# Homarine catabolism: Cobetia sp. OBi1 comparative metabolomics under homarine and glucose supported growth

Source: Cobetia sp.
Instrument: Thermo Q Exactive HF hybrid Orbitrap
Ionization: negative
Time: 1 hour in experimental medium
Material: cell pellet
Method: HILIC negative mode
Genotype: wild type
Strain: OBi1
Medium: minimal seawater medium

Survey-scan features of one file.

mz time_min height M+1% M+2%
90.009 13.17 1.2e5 - -
425.081 13.17 1.0e5 - -
95.007 13.17 6.4e4 - -
225.089 13.17 3.8e4 - -
61.116 13.21 1.2e5 - -
258.921 13.21 3.6e4 - -
61.001 13.23 2.5e5 - -
115.003 13.23 9.9e4 - -
227.076 13.23 5.1e4 - -
74.993 13.25 1.3e5 - -
212.017 13.25 8.2e4 - -
61.027 13.25 5.9e4 - -
78.966 13.25 3.2e4 - -
227.202 13.25 3.0e4 - -
470.563 13.26 5.0e4 - -
201.078 13.26 3.9e4 - -
88.039 13.28 1.6e5 - -
197.018 13.28 5.6e4 - -
178.903 13.30 3.1e4 - -
180.958 13.31 3.9e4 - -
174.946 13.33 1.0e5 - -
189.957 13.33 3.9e4 - -
61.998 13.35 1.2e5 - -
367.036 13.35 7.7e4 - -
61.027 13.35 5.6e4 - -
241.058 13.35 4.3e4 - -
61.008 13.35 4.2e4 - -
78.958 13.37 1.8e5 - -
362.051 13.37 4.8e4 - -
158.943 13.37 4.5e4 - -
112.985 13.39 1.1e5 - -
313.373 13.39 4.7e4 - -
120.993 13.40 5.1e4 - -
61.115 13.42 1.1e5 - -
200.986 13.42 8.2e4 - -
160.961 13.42 3.7e4 - -
63.961 13.42 3.1e4 - -
90.970 13.44 1.3e5 - -
76.987 13.44 1.0e5 - -
170.987 13.44 6.1e4 - -
115.014 13.44 5.9e4 - -
153.980 13.44 5.0e4 - -
373.066 13.44 4.4e4 - -
395.048 13.44 3.2e4 - -
149.008 13.46 1.5e5 - -
173.986 13.46 1.0e5 - -
319.053 13.46 8.7e4 - -
257.078 13.46 4.6e4 - -
169.098 13.46 3.9e4 - -
535.119 13.46 3.8e4 - -
137.541 13.47 3.7e4 - -
227.202 13.47 3.5e4 - -
551.184 13.51 5.1e4 - -
115.045 13.51 4.6e4 - -
335.027 13.51 3.0e4 - -
103.014 13.52 4.8e4 - -
313.045 13.52 3.1e4 - -
61.004 13.54 6.4e4 - -
402.995 13.56 9.9e4 - -
61.115 13.56 8.1e4 - -
212.019 13.56 6.0e4 - -
317.099 13.56 5.2e4 - -
138.984 13.56 3.4e4 - -
123.008 13.56 3.0e4 - -
185.010 13.56 3.0e4 - -
118.950 13.58 4.4e4 - -
116.959 13.58 3.5e4 - -
194.905 13.59 2.8e5 - -
61.002 13.59 1.8e5 - -
190.091 13.59 9.2e4 - -
117.928 13.59 8.4e4 - -
141.066 13.61 1.2e5 - -
208.934 13.61 7.5e4 - -
99.925 13.61 4.8e4 - -
145.013 13.61 4.5e4 - -
134.046 13.61 3.2e4 - -
137.046 13.61 3.1e4 - -
122.035 13.63 1.7e5 - -
118.941 13.63 6.8e4 - -
235.121 13.63 4.7e4 - -
216.089 13.63 4.0e4 - -
202.073 13.63 4.0e4 - -
180.957 13.63 3.2e4 - -
144.056 13.65 7.1e4 - -
108.039 13.65 4.9e4 - -
166.061 13.65 4.9e4 - -
191.093 13.65 4.0e4 - -
185.083 13.65 3.7e4 - -
164.082 13.65 3.7e4 - -
200.094 13.65 3.6e4 - -
201.078 13.65 3.5e4 - -
119.060 13.65 3.4e4 - -
211.070 13.66 1.6e5 - -
288.084 13.66 7.6e4 - -
261.073 13.66 5.8e4 - -
135.055 13.66 4.6e4 - -
251.063 13.66 4.2e4 - -
158.943 13.66 3.2e4 - -
272.883 13.68 8.2e4 - -
121.040 13.70 7.9e4 - -
94.992 13.70 5.7e4 - -
93.019 13.70 4.0e4 - -
133.059 13.70 3.6e4 - -
172.007 13.70 3.1e4 - -
76.003 13.71 7.9e4 - -
212.877 13.71 4.9e4 - -
135.030 13.71 3.8e4 - -
112.003 13.71 3.1e4 - -
158.934 13.73 7.2e4 - -
129.030 13.73 5.5e4 - -
276.989 13.73 5.5e4 - -
293.176 13.73 5.1e4 - -
171.138 13.73 4.7e4 - -
198.954 13.73 4.1e4 - -
133.040 13.73 4.0e4 - -
309.038 13.73 3.9e4 - -
224.906 13.73 3.2e4 - -
262.954 13.75 7.9e4 - -
212.017 13.75 7.4e4 - -
125.023 13.75 6.7e4 - -
252.915 13.77 1.4e5 - -
336.859 13.77 8.7e4 - -
79.956 13.77 6.2e4 - -
176.932 13.77 4.3e4 - -
238.891 13.77 4.3e4 - -
99.044 13.77 4.1e4 - -
282.953 13.78 1.7e5 - -
409.001 13.78 1.5e5 - -
138.970 13.78 1.0e5 - -
76.987 13.80 9.2e4 - -
122.035 13.82 1.9e5 - -
61.115 13.82 1.6e5 - -
143.107 13.82 9.8e4 - -
63.999 13.83 1.7e5 - -
238.945 13.83 1.4e5 - -
105.045 13.85 2.7e5 - -
138.019 13.85 2.1e5 - -
150.066 13.85 2.1e5 - -
72.008 13.85 2.1e5 - -
96.908 13.87 2.4e5 - -
214.080 13.87 2.4e5 - -
198.927 13.87 2.1e5 - -
100.954 13.89 2.2e5 - -
136.939 13.89 1.8e5 - -
87.019 13.89 1.8e5 - -
61.027 13.89 1.7e5 - -
91.021 13.90 2.8e5 - -
412.845 13.90 2.7e5 - -
61.036 13.90 1.3e5 - -
61.009 13.92 2.3e5 - -
218.905 13.93 2.3e5 - -
178.912 13.97 1.8e5 - -
226.054 13.98 2.7e5 - -
227.076 13.98 1.8e5 - -
63.999 13.98 1.8e5 - -
88.003 14.00 2.5e5 - -
196.885 14.00 2.0e5 - -
125.899 14.00 1.8e5 - -
137.035 14.00 1.7e5 - -
61.116 14.02 2.5e5 - -
194.977 14.02 1.4e5 - -
61.017 14.05 2.8e5 - -
114.019 14.05 1.3e5 - -
121.043 14.07 1.3e5 - -
254.991 14.08 8.3e4 - -
339.904 14.10 1.5e5 - -
157.011 14.10 1.0e5 - -
61.036 14.10 9.4e4 - -
61.017 14.14 2.0e5 - -
136.939 14.14 1.3e5 - -
138.984 14.14 1.3e5 - -
99.008 14.14 1.1e5 - -
259.840 14.16 2.2e5 - -
259.023 14.16 9.8e4 - -
69.008 14.16 6.9e4 - -
134.072 14.16 6.6e4 - -
133.040 14.16 4.9e4 - -
103.039 14.17 7.0e4 - -
61.998 14.19 1.1e5 - -
122.526 14.19 8.0e4 - -
176.933 14.19 3.9e4 - -
108.056 14.21 5.0e4 - -
116.071 14.21 3.5e4 - -
371.538 14.23 9.2e4 - -
528.951 14.23 7.3e4 - -
107.037 14.23 4.1e4 - -
409.001 14.25 1.7e5 - -
228.051 14.25 1.1e5 - -
282.953 14.25 8.2e4 - -
264.943 14.27 2.5e5 - -
184.985 14.27 1.2e5 - -
684.972 14.27 3.2e4 - -
270.926 14.28 2.6e5 - -
78.958 14.28 1.5e5 - -
252.915 14.28 1.3e5 - -
189.078 14.28 7.8e4 - -
172.062 14.28 7.1e4 - -
135.055 14.28 5.2e4 - -
744.084 14.28 4.7e4 - -
348.903 14.28 4.4e4 - -
